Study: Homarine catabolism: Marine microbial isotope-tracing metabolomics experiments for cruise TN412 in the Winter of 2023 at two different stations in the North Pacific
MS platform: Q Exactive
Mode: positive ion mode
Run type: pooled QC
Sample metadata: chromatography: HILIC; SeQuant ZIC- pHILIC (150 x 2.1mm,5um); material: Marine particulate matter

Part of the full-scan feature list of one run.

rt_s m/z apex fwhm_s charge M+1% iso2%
1437 208.967 4.8e4 83 - - -
1437 88.024 3.9e4 9 - - -
1437 102.013 3.1e4 45 - - -
1438 84.056 2.3e5 15 - - -
1438 115.095 5.4e4 74 - - -
1439 70.066 6.7e4 46 - - -
1439 206.934 3.8e4 45 - - -
1441 94.546 8.5e4 12 - - -
1441 218.003 5.4e4 76 - - -
1442 86.061 1.5e5 59 - - -
1442 200.042 4.5e4 92 - - -
1442 165.051 3.7e4 37 - - -
1443 98.072 2.9e5 15 - - -
1443 99.041 4.7e4 75 - - -
1444 91.543 1.4e5 80 - - -
1446 102.029 3.0e4 55 - - -
1447 190.957 1.6e5 113 - - -
1447 160.013 1.3e5 115 - - -
1447 271.008 4.0e4 82 - - -
1447 289.984 3.8e4 36 - - -
1447 124.087 1.6e5 30 - - -
1447 97.077 1.5e5 25 - - -
1447 86.084 8.7e4 21 - - -
1448 176.026 9.0e4 90 - - -
1448 119.036 7.5e4 97 - - -
1448 125.071 7.1e4 182 - - -
1448 191.957 4.8e4 43 - - -
1448 143.107 4.1e4 52 - - -
1449 136.997 5.7e4 47 - - -
1449 127.076 3.1e4 22 - - -
1450 101.985 5.6e4 96 - - -
1450 88.024 4.7e4 13 - - -
1452 130.933 1.0e5 102 - - -
1453 150.977 3.3e4 53 - - -
1453 123.117 3.1e4 64 - - -
1454 76.040 1.6e5 19 - - -
1454 77.009 3.1e4 52 - - -
1455 119.040 5.9e4 71 - - -
1455 143.011 3.0e4 14 - - -
1456 90.526 1.3e5 64 - - -
1456 192.990 4.7e4 14 - - -
1457 136.000 6.3e4 16 - - -
1458 84.056 2.6e5 17 - - -
1458 99.532 1.2e5 99 - - -
1458 83.038 1.1e5 18 - - -
1458 94.546 1.1e5 14 - - -
1458 157.028 8.1e4 121 - - -
1458 102.034 5.8e4 13 - - -
1458 159.062 5.4e4 61 - - -
1458 253.965 3.8e4 8 - - -
1458 88.076 2.5e5 32 - - -
1458 113.071 2.2e5 56 - - -
1458 210.058 1.5e5 88 - - -
1458 120.033 9.3e4 92 - - -
1458 151.035 8.9e4 70 - - -
1458 240.998 8.5e4 109 - - -
1458 95.019 6.4e4 45 - - -
1458 199.169 5.2e4 44 - - -
1458 130.086 3.8e4 38 - - -
1458 178.023 3.3e4 99 - - -
1458 213.077 3.3e4 26 - - -
1458 101.060 3.0e4 34 - - -
1459 112.062 8.2e4 21 - - -
1459 97.040 6.2e4 57 - - -
1459 91.042 4.5e4 103 - - -
1459 213.278 3.1e4 35 - - -
1459 153.091 3.0e4 56 - - -
1459 136.062 2.9e4 78 - - -
1460 99.056 1.8e5 59 - - -
1460 214.971 6.8e4 58 - - -
1460 100.040 5.0e4 29 - - -
1460 88.024 4.7e4 5 - - -
1460 156.077 3.7e4 46 - - -
1460 153.010 3.6e4 41 - - -
1460 143.082 3.0e4 33 - - -
1461 111.092 1.6e5 5 - - -
1461 83.536 1.4e5 90 - - -
1461 115.051 4.5e4 60 - - -
1461 128.019 3.4e4 68 - - -
1461 107.086 3.4e4 45 - - -
1461 129.091 3.2e4 27 - - -
1461 124.097 3.1e4 58 - - -
1461 127.075 3.0e4 7 - - -
1462 102.092 1.2e5 146 - - -
1462 159.065 7.7e4 242 - - -
1462 215.164 5.1e4 103 - - -
1462 88.051 4.5e4 64 - - -
1462 109.102 4.3e4 29 - - -
1462 89.060 3.7e4 11 - - -
1462 73.040 3.6e4 29 - - -
1462 177.055 3.2e4 35 - - -
1463 212.938 7.3e4 54 - - -
1463 142.996 5.3e4 40 - - -
1463 170.027 4.8e4 53 - - -
1463 125.096 3.2e4 41 - - -
1464 76.040 2.3e5 10 - - -
1464 124.087 1.9e5 8 - - -
1464 259.148 9.9e4 43 - - -
1464 116.082 9.3e4 9 - - -
1464 153.077 3.9e4 45 - - -
1464 202.005 3.1e4 42 - - -
1465 128.082 8.4e4 23 - - -
1465 100.087 5.3e4 14 - - -
1465 131.082 4.7e4 8 - - -
1465 99.045 3.3e4 33 - - -
1465 141.085 3.0e4 14 - - -
1466 99.092 5.7e4 9 - - -
1466 142.004 5.3e4 21 - - -
1466 113.964 3.3e4 33 - - -
1467 83.038 9.6e4 20 - - -
1467 116.071 6.0e4 46 - - -
1467 175.054 3.2e4 40 - - -
1467 154.098 3.0e4 29 - - -
1467 177.026 2.9e4 65 - - -
1468 104.908 3.4e4 59 - - -
1469 151.098 6.2e4 27 - - -
1469 163.098 3.0e4 56 - - -
1469 76.040 2.4e5 10 - - -
1469 142.098 9.5e4 22 - - -
1469 169.122 4.0e4 13 - - -
1469 115.076 3.3e4 44 - - -
1470 154.948 9.0e4 39 - - -
1470 142.061 6.0e4 58 - - -
1470 179.997 4.1e4 20 - - -
1471 90.092 1.7e5 123 - - -
1471 165.067 1.6e5 5 1 9 -
1471 94.546 8.2e4 11 - - -
1471 155.107 3.6e4 50 - - -
1471 303.959 3.1e4 5 - - -
1471 154.990 3.1e4 11 - - -
1472 136.022 6.2e4 158 - - -
1472 129.066 5.2e4 37 - - -
1473 124.087 1.9e5 7 - - -
1473 245.096 6.3e4 91 - - -
1473 98.991 5.2e4 5 - - -
1473 88.024 4.6e4 17 - - -
1474 84.012 2.6e5 17 - - -
1475 238.951 3.7e4 13 - - -
1475 237.954 3.0e4 13 - - -
1476 236.953 8.4e4 14 - - -
1476 98.061 5.3e4 36 - - -
1476 198.008 5.1e4 28 - - -
1476 196.974 4.6e4 16 - - -
1476 267.976 3.1e4 44 - - -
1477 165.067 7.5e4 7 - - -
1477 222.953 6.1e4 19 - - -
1477 171.138 3.2e4 63 - - -
1478 302.925 5.4e4 11 - - -
1478 245.935 3.8e4 19 - - -
1478 285.928 3.6e4 16 - - -
1479 220.920 1.1e5 18 - - -
1479 260.912 9.0e4 19 - - -
1479 218.955 6.0e4 15 - - -
1479 102.034 5.5e4 8 - - -
1479 152.082 4.5e4 44 - - -
1479 370.895 3.0e4 6 - - -
1480 244.935 1.2e5 18 - - -
1480 62.061 1.1e5 22 - - -
1480 178.963 7.8e4 21 - - -
1480 368.897 3.7e4 9 - - -
1480 246.932 3.4e4 14 - - -
1480 219.990 3.4e4 22 - - -
1481 284.927 1.2e5 20 - - -
1481 326.884 4.9e4 14 - - -
1481 288.924 3.1e4 17 - - -
1481 350.899 7.0e4 14 - - -
1481 179.093 6.1e4 28 - - -
1481 167.107 3.1e4 71 - - -
1482 111.092 2.7e5 28 1 8 -
1482 128.118 2.7e5 5 - - -
1482 130.098 1.2e5 8 - - -
1482 83.039 7.8e4 12 - - -
1482 127.087 5.5e4 50 - - -
1482 68.050 5.4e4 5 - - -
1482 153.114 4.2e4 10 - - -
1483 124.087 2.4e5 15 - - -
1483 102.067 4.7e4 10 - - -
1483 105.066 4.6e4 31 - - -
1483 96.056 4.2e4 26 - - -
1483 286.925 4.2e4 10 - - -
1483 155.093 4.1e4 32 - - -
1483 548.814 3.7e4 7 - - -
1483 482.843 3.6e4 8 - - -
1483 99.075 3.1e4 22 - - -
1483 300.905 3.0e4 14 - - -
1483 141.077 3.0e4 11 - - -
1483 102.075 2.9e4 14 - - -
1483 167.093 2.9e4 33 - - -
1484 97.077 2.4e5 33 - - -
1484 122.072 1.7e5 57 - - -
1484 117.103 1.5e5 8 - - -
1484 117.066 1.4e5 40 - - -
1484 90.056 9.8e4 37 - - -
1484 109.076 9.0e4 32 - - -
1484 139.098 8.5e4 29 - - -
1484 144.077 8.3e4 5 - - -
1484 136.087 4.2e4 62 - - -
1484 165.114 3.9e4 35 - - -
1484 81.045 3.6e4 16 - - -
1484 138.103 3.5e4 27 - - -
